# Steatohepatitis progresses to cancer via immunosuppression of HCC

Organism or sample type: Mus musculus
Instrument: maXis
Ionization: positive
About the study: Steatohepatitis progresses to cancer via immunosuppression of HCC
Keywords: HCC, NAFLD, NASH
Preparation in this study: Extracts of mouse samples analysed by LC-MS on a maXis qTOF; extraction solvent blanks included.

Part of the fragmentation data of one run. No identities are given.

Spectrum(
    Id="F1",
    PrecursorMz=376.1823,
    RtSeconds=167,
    mz=[376.1835, 374.2097, 374.1620, 361.1698, 360.1677, 356.1797, 355.1861, 335.1698, 334.0271, 283.1647, 279.1290, 268.1087, 262.0828, 259.1023, 249.1506, 246.7410, 243.1457, 235.1134, 204.9328, 186.1228, 178.1292, 164.0394, 161.0269, 156.0803, 155.1206, 130.0916, 88.0396, 86.0974],
    y=[100, 28, 17, 15, 13, 12, 27, 19, 12, 13, 27, 12, 11, 11, 11, 14, 11, 11, 12, 13, 12, 11, 12, 11, 13, 15, 11, 21]
)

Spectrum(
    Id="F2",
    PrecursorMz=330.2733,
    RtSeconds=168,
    mz=[330.2734, 313.1013, 299.0823, 296.0986, 295.0926, 285.1027, 277.0945, 268.1777, 252.0752, 242.0742, 205.1678, 205.1054, 199.1293, 190.0730, 189.0870, 182.1098, 181.0940, 172.0414, 165.0721, 165.0541, 161.0577, 149.0581, 137.0583, 133.1286, 123.0425, 116.1054, 98.0996, 86.0989],
    y=[42, 81, 9, 16, 10, 6, 6, 7, 7, 8, 7, 7, 6, 6, 7, 6, 6, 7, 7, 7, 17, 100, 9, 12, 24, 9, 6, 18]
)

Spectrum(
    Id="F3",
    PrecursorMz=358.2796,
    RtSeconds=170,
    mz=[358.2823, 356.6925, 356.2100, 347.2137, 321.8456, 311.2028, 267.0664, 248.0373, 243.1134, 229.0691, 213.1184, 211.1297, 198.1417, 197.0306, 185.1664, 183.0925, 181.0979, 173.1172, 170.1535, 155.0858, 129.1086, 123.1041, 120.0767, 116.0709, 111.0457, 109.1045, 86.0973, 81.0704],
    y=[100, 10, 15, 12, 11, 12, 11, 17, 14, 11, 21, 10, 13, 12, 11, 22, 10, 11, 19, 11, 10, 11, 14, 25, 12, 11, 23, 11]
)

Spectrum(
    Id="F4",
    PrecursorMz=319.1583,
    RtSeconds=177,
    mz=[303.1821, 302.1899, 299.1969, 283.1734, 283.1374, 282.8116, 240.1062, 226.1552, 225.1653, 223.0343, 222.1094, 197.1358, 196.0984, 195.0874, 190.0884, 189.1117, 187.1093, 178.0868, 175.1126, 171.0768, 159.0820, 153.0225, 149.0595, 144.0772, 133.0672, 132.0403, 107.0501, 105.0469],
    y=[27, 33, 33, 56, 98, 30, 31, 33, 34, 31, 100, 44, 30, 58, 26, 30, 25, 49, 31, 29, 45, 34, 40, 42, 49, 25, 46, 31]
)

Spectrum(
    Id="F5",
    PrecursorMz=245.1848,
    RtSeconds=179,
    mz=[245.1819, 241.1564, 234.1162, 232.0934, 230.1018, 222.1134, 214.0822, 208.1320, 207.0950, 187.1516, 185.0438, 182.1054, 182.0747, 175.9734, 168.0848, 167.1017, 160.9852, 159.9682, 159.0902, 153.0656, 151.1115, 143.0473, 131.0825, 126.0914, 121.0672, 117.0819, 93.0726, 86.0981],
    y=[60, 9, 13, 15, 6, 10, 10, 9, 8, 9, 11, 9, 8, 8, 7, 8, 7, 8, 7, 7, 10, 9, 7, 9, 8, 11, 8, 100]
)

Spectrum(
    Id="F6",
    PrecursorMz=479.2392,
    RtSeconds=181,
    mz=[479.2392, 477.2206, 476.2713, 457.1362, 444.1770, 431.2277, 423.8841, 395.1163, 358.8505, 355.2342, 354.2264, 352.1689, 339.1875, 322.1628, 318.1384, 314.1753, 295.1432, 279.1226, 239.2155, 210.1040, 175.1124, 166.0847, 163.0592, 147.1140, 136.0832, 126.0204, 116.0694, 110.0722],
    y=[100, 12, 11, 7, 8, 8, 7, 7, 8, 7, 28, 8, 10, 8, 10, 9, 11, 9, 7, 11, 13, 7, 9, 8, 9, 11, 14, 11]
)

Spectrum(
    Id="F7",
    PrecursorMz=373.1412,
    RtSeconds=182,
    mz=[371.1288, 356.2061, 354.1381, 353.1071, 299.0880, 293.1819, 291.1678, 275.1741, 273.1520, 264.1356, 263.1395, 260.2735, 245.1232, 229.1549, 228.0387, 227.1289, 217.1327, 211.1473, 169.1082, 168.0998, 167.0882, 166.0852, 150.0907, 148.0716, 120.0820, 108.0796, 86.0965, 83.0867],
    y=[19, 10, 10, 15, 19, 100, 41, 29, 10, 10, 40, 11, 13, 11, 10, 11, 15, 10, 10, 76, 16, 83, 17, 20, 11, 14, 12, 10]
)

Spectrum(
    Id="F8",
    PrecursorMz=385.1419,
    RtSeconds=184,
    mz=[385.1458, 383.2031, 383.1471, 331.1891, 305.1726, 304.1733, 303.1690, 303.0788, 210.1182, 182.1078, 181.1049, 180.1015, 176.1284, 138.0905, 136.1079, 124.0762, 121.0839],
    y=[2, 3, 1, 1, 3, 20, 100, 1, 1, 1, 8, 81, 1, 3, 1, 10, 1]
)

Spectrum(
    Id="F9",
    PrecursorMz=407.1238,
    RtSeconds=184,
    mz=[405.2254, 405.1692, 389.1952, 363.1154, 341.2097, 326.1577, 325.2101, 325.1535, 325.0109, 323.1433, 311.2360, 309.2083, 303.2040, 289.1589, 281.1753, 281.1393, 278.1017, 274.1334, 271.2274, 271.0581, 203.0874, 202.0825, 189.1688, 180.0988, 162.0671, 161.1244, 161.0941, 146.0556],
    y=[11, 6, 5, 7, 5, 29, 7, 100, 5, 5, 6, 6, 5, 7, 7, 5, 6, 7, 6, 5, 6, 56, 5, 26, 5, 5, 5, 9]
)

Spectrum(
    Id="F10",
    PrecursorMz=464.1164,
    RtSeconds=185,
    mz=[462.2671, 461.2232, 442.1016, 441.0979, 438.1457, 423.0875, 412.1761, 411.2196, 384.8398, 378.1402, 377.1379, 360.1324, 359.1275, 341.1167, 302.1363, 298.0421, 272.0769, 254.0689, 237.0545, 236.0598, 229.1592, 228.1348, 218.0480, 213.1618, 203.1192, 185.1678, 159.0904, 156.0778],
    y=[4, 5, 20, 100, 5, 4, 3, 3, 3, 5, 65, 8, 39, 20, 4, 3, 6, 24, 4, 18, 5, 4, 8, 6, 5, 3, 6, 4]
)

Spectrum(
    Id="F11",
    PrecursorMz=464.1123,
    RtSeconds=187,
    mz=[464.1173, 462.2127, 459.8947, 454.2326, 447.2222, 445.2578, 442.0995, 441.0982, 439.1387, 427.1991, 427.1561, 401.0478, 385.8097, 382.1769, 378.1407, 377.1366, 359.1251, 345.2080, 341.1087, 272.0785, 254.0688, 253.0985, 241.1130, 236.0576, 218.0388, 215.1411, 179.0316, 178.0981],
    y=[11, 20, 21, 13, 12, 11, 14, 84, 10, 10, 10, 10, 10, 11, 33, 100, 47, 12, 14, 11, 41, 11, 10, 20, 14, 15, 14, 11]
)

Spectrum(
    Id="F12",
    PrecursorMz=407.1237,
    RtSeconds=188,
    mz=[405.2689, 405.2366, 405.1637, 392.1736, 388.1888, 372.1992, 350.9652, 344.1649, 338.0927, 326.1508, 325.1483, 291.1973, 249.1449, 240.0574, 229.1730, 225.0779, 206.1670, 202.0821, 181.0867, 180.1000, 179.0686, 161.0596, 153.0533, 146.0564, 123.0896, 116.0705, 105.0707, 85.1073],
    y=[9, 9, 9, 9, 9, 9, 9, 10, 9, 27, 100, 11, 9, 13, 9, 9, 8, 77, 10, 15, 21, 10, 14, 25, 9, 14, 9, 10]
)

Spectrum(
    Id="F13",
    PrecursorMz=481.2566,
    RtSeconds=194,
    mz=[481.2568, 479.2532, 479.2198, 455.1934, 420.2871, 393.1119, 392.1981, 377.1091, 359.1012, 357.2496, 356.2433, 356.0753, 355.2586, 332.1026, 303.1594, 302.1474, 301.0770, 297.1664, 269.1742, 252.0296, 232.1621, 208.0444, 180.1018, 173.1314, 126.0229, 110.0714, 86.0984, 85.0310],
    y=[100, 4, 5, 4, 4, 4, 4, 5, 6, 4, 47, 4, 5, 4, 6, 4, 7, 4, 11, 4, 6, 5, 5, 5, 14, 5, 6, 6]
)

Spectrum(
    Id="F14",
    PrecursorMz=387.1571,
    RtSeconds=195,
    mz=[385.2437, 385.2092, 385.1784, 385.1270, 384.7072, 370.1499, 351.1489, 325.2224, 307.1905, 306.1880, 305.1848, 304.1664, 303.1677, 299.0905, 283.1539, 249.9558, 245.1247, 229.1165, 198.1428, 190.9789, 181.1030, 180.0998, 179.0338, 160.0372, 139.1092, 127.0929, 121.0850, 120.0791],
    y=[1, 5, 3, 9, 5, 2, 2, 1, 2, 7, 37, 7, 20, 3, 1, 2, 3, 2, 1, 1, 6, 100, 2, 1, 1, 1, 2, 2]
)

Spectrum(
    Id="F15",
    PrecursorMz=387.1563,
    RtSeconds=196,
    mz=[385.2238, 385.1253, 384.7097, 377.1432, 309.1975, 306.1927, 305.1831, 304.1649, 303.2160, 303.1697, 299.0872, 269.0870, 267.1821, 245.1242, 181.1011, 180.1007, 180.0500, 145.0625, 143.1167, 138.0898, 133.0618, 126.0894, 124.0742, 120.0772, 116.0709, 86.0963, 84.0817, 83.0506],
    y=[11, 9, 6, 2, 2, 9, 17, 5, 3, 18, 5, 2, 2, 2, 10, 100, 4, 3, 2, 4, 2, 3, 3, 4, 3, 5, 2, 2]
)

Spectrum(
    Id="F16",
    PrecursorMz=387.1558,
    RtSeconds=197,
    mz=[385.2160, 385.1693, 384.6955, 378.1484, 372.1878, 339.0816, 331.2232, 327.1241, 321.1055, 305.1793, 303.1648, 301.1958, 258.1992, 223.1055, 211.1340, 201.1231, 182.1112, 181.1048, 180.1004, 167.0648, 162.1367, 162.0890, 148.0061, 138.0873, 128.0807, 126.0907, 120.0816, 85.0837],
    y=[10, 10, 5, 4, 4, 4, 4, 4, 4, 14, 16, 5, 4, 6, 5, 5, 4, 4, 100, 4, 4, 5, 4, 5, 4, 5, 11, 4]
)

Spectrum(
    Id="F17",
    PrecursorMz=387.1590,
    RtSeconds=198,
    mz=[385.2049, 385.1341, 383.3705, 372.0991, 367.1931, 365.2128, 357.1335, 329.0940, 327.1453, 306.2167, 305.1833, 303.1714, 273.1133, 269.1548, 263.1573, 258.0716, 245.1115, 225.1126, 213.1259, 207.1405, 182.0930, 181.1026, 180.0995, 143.0774, 138.1331, 134.0954, 121.1104, 120.0812],
    y=[5, 7, 5, 5, 7, 5, 5, 5, 6, 4, 16, 10, 4, 7, 6, 6, 5, 5, 5, 5, 5, 8, 100, 5, 5, 12, 5, 6]
)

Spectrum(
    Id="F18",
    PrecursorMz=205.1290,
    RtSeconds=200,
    mz=[205.1278, 196.1099, 194.2063, 187.0927, 186.0451, 181.9908, 180.0448, 178.1155, 177.0129, 167.9735, 166.0812, 163.1083, 131.0500],
    y=[100, 3, 9, 6, 10, 6, 16, 18, 5, 5, 5, 4, 6]
)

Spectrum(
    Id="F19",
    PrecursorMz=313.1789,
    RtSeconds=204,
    mz=[313.1782, 311.1938, 295.1716, 294.2109, 290.9034, 289.1406, 285.1738, 275.1315, 261.0579, 255.1347, 252.0329, 239.1783, 239.0320, 238.0076, 237.1397, 229.0498, 210.1388, 208.0055, 197.1321, 196.1350, 195.1192, 195.0288, 181.0831, 141.1446, 131.0871, 122.0557, 120.0800, 83.0872],
    y=[100, 29, 21, 18, 18, 14, 17, 20, 16, 17, 16, 30, 15, 16, 16, 15, 21, 19, 16, 35, 21, 23, 16, 15, 19, 14, 22, 14]
)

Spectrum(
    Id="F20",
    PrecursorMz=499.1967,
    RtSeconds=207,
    mz=[499.2004, 497.2968, 497.1341, 480.2597, 480.1581, 466.2646, 419.1271, 386.3895, 351.1792, 337.2010, 320.1313, 319.1287, 313.0995, 304.1781, 253.1696, 215.1445, 209.1334, 205.0824, 180.1016, 175.0704, 167.0738, 161.1372, 147.0391, 136.0773, 133.0628, 129.0674, 126.1269, 110.0713],
    y=[25, 13, 11, 10, 11, 18, 13, 11, 12, 10, 16, 10, 15, 19, 12, 12, 19, 100, 15, 20, 11, 11, 12, 10, 56, 11, 12, 10]
)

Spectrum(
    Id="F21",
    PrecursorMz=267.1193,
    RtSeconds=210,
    mz=[267.1177, 258.1140, 255.0970, 251.1621, 250.1099, 249.1845, 247.1208, 245.1420, 238.9956, 232.0632, 221.0807, 216.1259, 212.1252, 206.0933, 204.0917, 195.0865, 183.1113, 165.0004, 163.9987, 153.1025, 149.0069, 141.0518, 141.0021, 139.0745, 133.0970, 125.0902, 123.0441, 86.9912],
    y=[100, 16, 41, 11, 13, 16, 18, 10, 13, 12, 11, 11, 13, 12, 23, 14, 16, 13, 16, 13, 11, 18, 12, 13, 9, 14, 14, 9]
)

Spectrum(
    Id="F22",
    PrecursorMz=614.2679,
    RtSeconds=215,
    mz=[596.2601, 538.2676, 537.2797, 536.2619, 534.3207, 533.3229, 532.3030, 521.2772, 520.2688, 518.2458, 517.3022, 516.2972, 502.2610, 500.2215, 499.2908, 498.2868, 484.2501, 480.2681, 478.2555, 463.2702, 462.2659, 411.2490, 395.2515, 359.2405, 337.2477, 319.2372, 169.1055, 148.0033],
    y=[7, 11, 8, 20, 6, 18, 6, 8, 50, 7, 7, 16, 12, 6, 17, 29, 14, 10, 7, 20, 100, 12, 19, 8, 24, 7, 6, 15]
)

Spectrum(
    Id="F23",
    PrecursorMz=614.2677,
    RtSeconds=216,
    mz=[596.2621, 538.2766, 536.2612, 536.2344, 533.3273, 520.2664, 518.2548, 517.7648, 517.2960, 516.2972, 503.2578, 502.2598, 499.2856, 498.2892, 484.2509, 481.2470, 480.2763, 478.2578, 463.2731, 462.2686, 395.2532, 377.2459, 337.2521, 319.2424, 227.1447, 185.1320, 148.0039, 126.0214],
    y=[8, 12, 14, 20, 18, 70, 8, 11, 7, 18, 6, 20, 9, 42, 16, 6, 27, 7, 23, 100, 9, 7, 36, 6, 7, 8, 17, 11]
)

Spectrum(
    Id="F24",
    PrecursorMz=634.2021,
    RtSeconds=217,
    mz=[618.2362, 556.2614, 555.2369, 554.2393, 552.2325, 539.2323, 538.2315, 538.1794, 537.2379, 537.1754, 536.2327, 536.1646, 535.2192, 534.2125, 520.2467, 519.2286, 518.2238, 501.2222, 500.2099, 476.2406, 183.1078, 101.9344],
    y=[2, 1, 2, 4, 1, 2, 7, 1, 28, 1, 100, 1, 2, 4, 2, 3, 11, 2, 6, 1, 1, 1]
)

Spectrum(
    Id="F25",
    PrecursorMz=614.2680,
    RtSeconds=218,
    mz=[596.2496, 538.2766, 537.2454, 536.2332, 533.3268, 520.2675, 518.2195, 516.2977, 502.2536, 499.2871, 499.2500, 498.2850, 485.2525, 484.2526, 481.2775, 481.2320, 480.2753, 463.2723, 462.2657, 395.2521, 338.2509, 337.2527, 320.2486, 319.2392, 227.1813, 208.0641, 148.0028, 126.0232],
    y=[9, 9, 8, 22, 21, 48, 9, 8, 30, 17, 8, 42, 7, 19, 9, 8, 32, 32, 100, 12, 11, 43, 8, 10, 9, 11, 33, 14]
)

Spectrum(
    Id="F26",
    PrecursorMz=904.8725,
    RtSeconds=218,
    mz=[619.2461, 618.2361, 614.2820, 613.2814, 596.2605, 538.2764, 536.2569, 533.3201, 522.2802, 521.2742, 520.2719, 502.2599, 498.2848, 485.2494, 484.2473, 481.2800, 480.2764, 464.2609, 463.2647, 462.2657, 395.2525, 338.2599, 337.2504, 320.2442, 319.2414, 227.1421, 208.0606, 126.0217],
    y=[7, 30, 7, 15, 9, 19, 8, 7, 7, 21, 46, 12, 30, 8, 18, 10, 28, 13, 28, 100, 15, 7, 25, 7, 6, 8, 8, 7]
)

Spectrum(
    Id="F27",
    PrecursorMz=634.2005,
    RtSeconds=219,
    mz=[620.2300, 577.2539, 555.2481, 554.2449, 552.2253, 540.2286, 539.2242, 538.2390, 537.2393, 537.1833, 536.2350, 536.1572, 535.2225, 534.2210, 520.2805, 520.2205, 519.2285, 518.2231, 502.2516, 502.2059, 501.2183, 500.2137, 482.1958, 462.2680, 399.1704, 337.2387, 305.0766, 166.0853],
    y=[1, 1, 3, 9, 1, 1, 3, 10, 20, 1, 100, 2, 4, 3, 2, 2, 3, 8, 2, 2, 3, 13, 1, 2, 1, 1, 1, 1]
)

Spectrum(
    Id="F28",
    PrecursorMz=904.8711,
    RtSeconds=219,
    mz=[619.2458, 618.2321, 614.2925, 613.2894, 538.2734, 536.2686, 533.3401, 523.2718, 522.2548, 521.2728, 520.2669, 516.2896, 502.2590, 499.2939, 498.2834, 485.2477, 484.2530, 481.2831, 480.2748, 463.2668, 462.2649, 395.2555, 338.2564, 337.2489, 319.2404, 227.1751, 227.1397, 148.0027],
    y=[6, 25, 6, 16, 12, 5, 6, 6, 6, 9, 40, 8, 20, 6, 38, 6, 12, 14, 29, 32, 100, 7, 10, 25, 16, 5, 6, 6]
)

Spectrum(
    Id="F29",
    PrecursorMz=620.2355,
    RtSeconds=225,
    mz=[618.2344, 540.2799, 539.2947, 538.2748, 522.2636, 521.2730, 520.2692, 504.2589, 503.2671, 502.2577, 500.2157, 485.2511, 484.2453, 484.1889, 462.2716, 447.2278, 396.2646, 395.2544, 378.2482, 377.2431, 359.2361, 337.2492, 295.2121, 261.0825, 217.1313, 149.9993, 148.0034, 116.0700],
    y=[13, 3, 5, 30, 13, 41, 100, 4, 12, 36, 2, 14, 31, 2, 6, 2, 7, 16, 2, 4, 2, 6, 2, 2, 4, 3, 40, 2]
)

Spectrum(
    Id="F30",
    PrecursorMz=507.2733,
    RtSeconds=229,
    mz=[507.2712, 505.3087, 505.2571, 504.2709, 500.2942, 471.3682, 469.3296, 460.8118, 399.2286, 383.2620, 382.2582, 381.2740, 379.1257, 346.1620, 261.1230, 221.1508, 221.1226, 203.1415, 199.1079, 185.1318, 175.1494, 144.1008, 136.0753, 133.1011, 126.0212, 121.0688, 109.1047, 86.0977],
    y=[100, 2, 4, 3, 2, 2, 3, 3, 3, 3, 17, 5, 4, 2, 3, 7, 3, 10, 4, 4, 2, 4, 2, 3, 5, 2, 3, 2]
)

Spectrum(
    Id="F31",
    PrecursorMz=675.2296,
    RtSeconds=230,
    mz=[673.2956, 671.8869, 671.8120, 657.2000, 652.2087, 634.2030, 626.2723, 616.3660, 578.2495, 556.2563, 555.2490, 554.2430, 540.2300, 539.2628, 538.2332, 537.2399, 536.2347, 519.2224, 518.4808, 518.2166, 518.1254, 501.2197, 500.2097, 462.2843, 442.2391, 337.2593, 201.1591, 116.0430],
    y=[3, 2, 2, 2, 4, 5, 2, 2, 2, 3, 8, 17, 3, 2, 7, 28, 100, 3, 2, 6, 2, 3, 7, 3, 2, 2, 2, 2]
)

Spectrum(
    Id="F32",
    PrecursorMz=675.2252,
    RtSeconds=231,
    mz=[672.3202, 636.1976, 634.2070, 616.1762, 586.1754, 556.2491, 555.2504, 554.2407, 539.2267, 538.2401, 537.2394, 536.4343, 536.2335, 535.1667, 535.1140, 519.2283, 518.2166, 503.2357, 501.2150, 500.2097, 500.1621, 498.2880, 493.3372, 465.2332, 345.1738, 257.1942, 175.0868, 110.0957],
    y=[2, 3, 6, 2, 2, 5, 9, 17, 4, 8, 23, 2, 100, 3, 3, 5, 7, 2, 3, 12, 2, 2, 2, 2, 2, 2, 2, 2]
)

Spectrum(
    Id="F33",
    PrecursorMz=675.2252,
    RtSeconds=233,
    mz=[653.2369, 652.1998, 634.2077, 617.1577, 616.1988, 556.2524, 555.2502, 554.2410, 538.2294, 537.2378, 536.2339, 519.2203, 518.2204, 501.2148, 500.2116, 485.2604, 466.2324, 465.6611, 463.2573, 461.2637, 431.1777, 357.1753, 304.1633, 292.0512, 264.0204, 212.0930, 209.0753, 208.1144],
    y=[3, 3, 12, 3, 3, 3, 8, 28, 13, 37, 100, 3, 15, 4, 8, 3, 3, 3, 2, 3, 3, 3, 4, 3, 3, 2, 4, 3]
)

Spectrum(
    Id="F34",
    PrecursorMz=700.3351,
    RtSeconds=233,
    mz=[700.3339, 698.3195, 657.1814, 656.1703, 576.2551, 575.2510, 573.2327, 572.7991, 518.2296, 498.2766, 452.1869, 451.1711, 450.1672, 440.2732, 433.1619, 408.1488, 378.1546, 325.1546, 301.1554, 294.1872, 285.1586, 283.1490, 279.0872, 226.1396, 225.1365, 206.1426, 198.8439, 166.0938],
    y=[100, 74, 6, 11, 17, 30, 12, 7, 10, 8, 8, 44, 80, 7, 7, 8, 13, 13, 7, 7, 17, 13, 11, 9, 11, 7, 7, 8]
)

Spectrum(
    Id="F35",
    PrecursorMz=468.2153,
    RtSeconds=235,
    mz=[466.1991, 406.2544, 386.1695, 375.2226, 362.1560, 307.1939, 305.1816, 302.1646, 273.0490, 272.1707, 272.1039, 259.1630, 244.1600, 223.1720, 218.0971, 211.1456, 206.1448, 181.1047, 180.1006, 173.1340, 168.0410, 162.0938, 157.0935, 145.0987, 139.0939, 112.0857, 97.0925, 95.0872],
    y=[16, 8, 7, 7, 7, 10, 86, 7, 9, 10, 8, 7, 9, 9, 8, 10, 8, 11, 100, 7, 7, 9, 7, 11, 11, 7, 8, 8]
)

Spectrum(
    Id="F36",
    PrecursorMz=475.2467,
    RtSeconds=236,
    mz=[475.2443, 473.2770, 472.2398, 451.1594, 433.1183, 418.1118, 387.2071, 351.1729, 321.1664, 320.1414, 303.1642, 298.1946, 261.0971, 253.1385, 253.0875, 222.1437, 180.1016, 165.0909, 164.0366, 149.1293, 146.1697, 130.0860, 130.0510, 122.0222, 121.0652, 109.1050, 107.0491, 85.0341],
    y=[100, 4, 8, 19, 6, 4, 9, 4, 4, 4, 4, 5, 4, 12, 4, 5, 17, 4, 4, 5, 4, 5, 6, 5, 11, 4, 5, 8]
)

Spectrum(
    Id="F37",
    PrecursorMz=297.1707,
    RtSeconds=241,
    mz=[295.2208, 285.1530, 284.0986, 283.1388, 279.0962, 277.2156, 272.1480, 263.1486, 253.2926, 251.2379, 251.1809, 225.1353, 219.0169, 210.0725, 205.0629, 195.1171, 180.0980, 179.0300, 166.0803, 164.0681, 131.0518, 126.0897, 125.0830, 124.0739, 110.0613, 107.0820, 93.0709, 83.0831],
    y=[50, 44, 39, 43, 28, 32, 36, 26, 26, 29, 27, 41, 26, 29, 24, 40, 42, 39, 32, 43, 25, 100, 82, 88, 27, 27, 23, 77]
)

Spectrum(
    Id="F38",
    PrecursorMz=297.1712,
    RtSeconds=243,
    mz=[297.1726, 295.1833, 285.1604, 281.2077, 279.2209, 278.1503, 273.0854, 272.1526, 269.1330, 251.1788, 238.1391, 236.1487, 231.0684, 224.1350, 213.0689, 211.1236, 211.1072, 197.1067, 196.0947, 179.0538, 179.0297, 162.0962, 159.0397, 127.0914, 126.0901, 125.0824, 124.0748, 83.0854],
    y=[100, 23, 27, 21, 18, 19, 19, 21, 32, 31, 19, 30, 19, 17, 25, 26, 24, 25, 19, 24, 19, 20, 21, 25, 84, 29, 94, 35]
)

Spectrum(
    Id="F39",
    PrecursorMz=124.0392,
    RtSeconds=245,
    mz=[124.0383, 84.9602],
    y=[100, 5]
)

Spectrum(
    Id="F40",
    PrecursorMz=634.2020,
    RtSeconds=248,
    mz=[618.1900, 592.3242, 591.3165, 554.2429, 542.2523, 541.2136, 539.3010, 538.2411, 537.2347, 536.2356, 535.2156, 520.2687, 518.2211, 502.2604, 502.2156, 501.2379, 486.1866, 468.2557, 466.2321, 388.2572, 343.1617, 333.1266, 327.1714, 305.1849, 261.1303, 215.1018, 167.0363, 120.0817],
    y=[5, 9, 23, 8, 4, 4, 6, 9, 20, 100, 5, 6, 5, 4, 5, 5, 3, 9, 19, 3, 3, 4, 7, 5, 5, 3, 4, 4]
)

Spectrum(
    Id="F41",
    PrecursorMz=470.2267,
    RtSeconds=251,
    mz=[470.2244, 468.3008, 468.2523, 467.2580, 452.2203, 407.1463, 369.1949, 363.1866, 355.1762, 347.2717, 347.1516, 346.2155, 346.1488, 345.1432, 329.0300, 327.1227, 326.1734, 317.1473, 313.2227, 303.1501, 267.1683, 257.1871, 210.0473, 187.1455, 180.1024, 171.1129, 131.0836, 107.0517],
    y=[43, 4, 3, 3, 3, 3, 3, 2, 4, 3, 3, 3, 14, 100, 3, 4, 2, 7, 3, 3, 3, 3, 4, 4, 4, 3, 3, 3]
)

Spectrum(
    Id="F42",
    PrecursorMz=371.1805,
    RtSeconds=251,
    mz=[371.1770, 369.2351, 364.1023, 355.2598, 354.2414, 354.1965, 354.1738, 353.2431, 353.1767, 349.7224, 341.2581, 315.1735, 309.9576, 287.1392, 277.1490, 217.1161, 197.1368, 195.1240, 170.1103, 168.0955, 160.1323, 149.1312, 148.1196, 148.0758, 135.0518, 107.0853, 98.0670, 93.0694],
    y=[100, 29, 11, 9, 15, 10, 11, 13, 29, 11, 9, 9, 11, 11, 11, 19, 8, 10, 9, 13, 9, 9, 9, 9, 9, 9, 9, 11]
)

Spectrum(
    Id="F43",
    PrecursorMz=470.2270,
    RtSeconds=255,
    mz=[470.2267, 468.2904, 457.3142, 456.7896, 451.3214, 436.2213, 396.1785, 388.2066, 347.1447, 346.1462, 345.1421, 327.1169, 317.1478, 303.0482, 281.1340, 238.1091, 217.1655, 213.1380, 213.1019, 205.1239, 199.1207, 197.1313, 193.9815, 187.0390, 180.1046, 179.0391, 153.0145, 95.0865],
    y=[30, 3, 3, 2, 2, 2, 2, 2, 3, 13, 100, 2, 5, 3, 2, 2, 2, 3, 4, 2, 2, 2, 2, 2, 4, 2, 4, 2]
)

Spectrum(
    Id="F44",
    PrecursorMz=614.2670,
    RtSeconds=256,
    mz=[612.3558, 579.2392, 546.4063, 538.3229, 538.2739, 537.2375, 536.2098, 533.3268, 520.3138, 520.2652, 520.2100, 518.2153, 516.2712, 502.2620, 499.2846, 498.2907, 484.2384, 480.2752, 463.2723, 462.2702, 395.2519, 373.1341, 359.2404, 352.1487, 340.7127, 337.2466, 226.1232, 148.0027],
    y=[14, 12, 10, 11, 28, 13, 11, 37, 11, 100, 13, 10, 12, 36, 13, 44, 14, 21, 23, 65, 25, 17, 10, 20, 16, 25, 12, 18]
)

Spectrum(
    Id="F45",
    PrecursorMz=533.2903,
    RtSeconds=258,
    mz=[533.2850, 531.2582, 515.2169, 509.2345, 486.2006, 484.2875, 419.1018, 409.2735, 408.2742, 407.2921, 406.1407, 405.1246, 357.0838, 354.2598, 344.1823, 331.1843, 328.1512, 311.1049, 286.0699, 268.1654, 247.1564, 242.1058, 195.0957, 195.0718, 191.0324, 175.0803, 145.1067, 124.0793],
    y=[100, 12, 9, 14, 10, 11, 18, 11, 22, 9, 15, 17, 10, 9, 12, 9, 9, 10, 10, 13, 16, 14, 9, 10, 27, 11, 13, 11]
)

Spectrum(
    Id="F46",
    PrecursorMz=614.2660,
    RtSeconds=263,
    mz=[611.3569, 579.3416, 536.2958, 520.2719, 516.7447, 516.3096, 515.3087, 502.2620, 498.2859, 495.3132, 481.2960, 480.2734, 463.9722, 463.2690, 462.2632, 445.2269, 395.2475, 337.2534, 331.0862, 303.1666, 248.1203, 245.1669, 211.1427, 210.1294, 204.0856, 185.1340, 180.0987, 148.0054],
    y=[17, 15, 15, 100, 18, 18, 19, 28, 60, 15, 14, 31, 18, 20, 70, 14, 14, 30, 31, 29, 15, 14, 16, 22, 17, 26, 38, 38]
)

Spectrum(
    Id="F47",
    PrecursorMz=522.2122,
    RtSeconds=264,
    mz=[520.2852, 520.2131, 520.1512, 519.3181, 519.2661, 505.3418, 486.1198, 465.9397, 408.1354, 407.1362, 406.1336, 405.1311, 311.0867, 308.0357, 303.0944, 299.0984, 290.1826, 286.0764, 285.0729, 217.0484, 213.0922, 209.0430, 192.0346, 191.0312, 180.0359, 179.0338, 175.1462, 158.1150],
    y=[2, 2, 2, 2, 3, 2, 2, 1, 2, 5, 28, 100, 15, 1, 2, 2, 2, 3, 12, 2, 2, 3, 2, 35, 2, 6, 2, 1]
)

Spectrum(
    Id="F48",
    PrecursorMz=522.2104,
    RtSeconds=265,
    mz=[522.2032, 520.2012, 519.2655, 519.1758, 505.1917, 503.3343, 502.2508, 501.3239, 483.2892, 451.1754, 425.2297, 407.1313, 406.1336, 405.1310, 391.2288, 357.1024, 312.0930, 311.0905, 299.0888, 286.0762, 285.0720, 209.0426, 192.0367, 191.0329, 179.0347, 131.0876, 126.0160, 95.0862],
    y=[2, 3, 2, 2, 2, 1, 1, 2, 1, 1, 2, 5, 19, 100, 2, 2, 7, 15, 4, 4, 15, 6, 6, 32, 5, 2, 2, 2]
)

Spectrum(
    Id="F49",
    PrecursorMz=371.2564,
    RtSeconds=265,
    mz=[369.2330, 355.2622, 355.2277, 354.2542, 353.2417, 334.2032, 317.2098, 273.1865, 271.1764, 251.0896, 248.0606, 241.1597, 226.1811, 209.1278, 205.1583, 205.0916, 201.1640, 183.1437, 183.1124, 179.1055, 175.1486, 175.1258, 161.0554, 159.0515, 120.0878, 101.0617, 95.0866, 93.0722],
    y=[35, 100, 30, 30, 93, 28, 28, 52, 39, 31, 29, 69, 28, 42, 30, 30, 41, 29, 29, 28, 42, 31, 28, 28, 28, 29, 66, 31]
)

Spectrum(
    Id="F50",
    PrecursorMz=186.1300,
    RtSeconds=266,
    mz=[186.1301, 182.1222, 181.1247, 181.0990, 166.2015, 165.1120, 164.1124, 163.1138, 163.0198, 162.9846, 153.0065, 145.1100, 145.0733, 143.9618, 141.9595, 127.0914, 124.0882, 111.0807, 98.9771, 84.9549, 75.0266],
    y=[26, 22, 18, 9, 8, 8, 10, 100, 13, 13, 6, 9, 7, 11, 10, 20, 12, 12, 11, 6, 20]
)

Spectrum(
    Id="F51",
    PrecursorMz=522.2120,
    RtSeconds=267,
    mz=[520.2984, 520.1591, 519.2731, 513.8088, 492.2589, 465.2782, 438.3191, 435.2101, 419.2988, 407.1319, 406.1343, 405.1308, 404.3664, 314.2162, 311.0940, 299.0910, 285.0770, 277.1961, 255.1745, 229.1520, 209.0460, 207.1383, 192.0327, 191.0335, 179.0333, 147.9999, 129.0956, 121.0649],
    y=[8, 4, 4, 4, 4, 5, 5, 4, 4, 7, 23, 100, 4, 4, 19, 7, 12, 4, 4, 5, 8, 4, 8, 59, 4, 6, 4, 5]
)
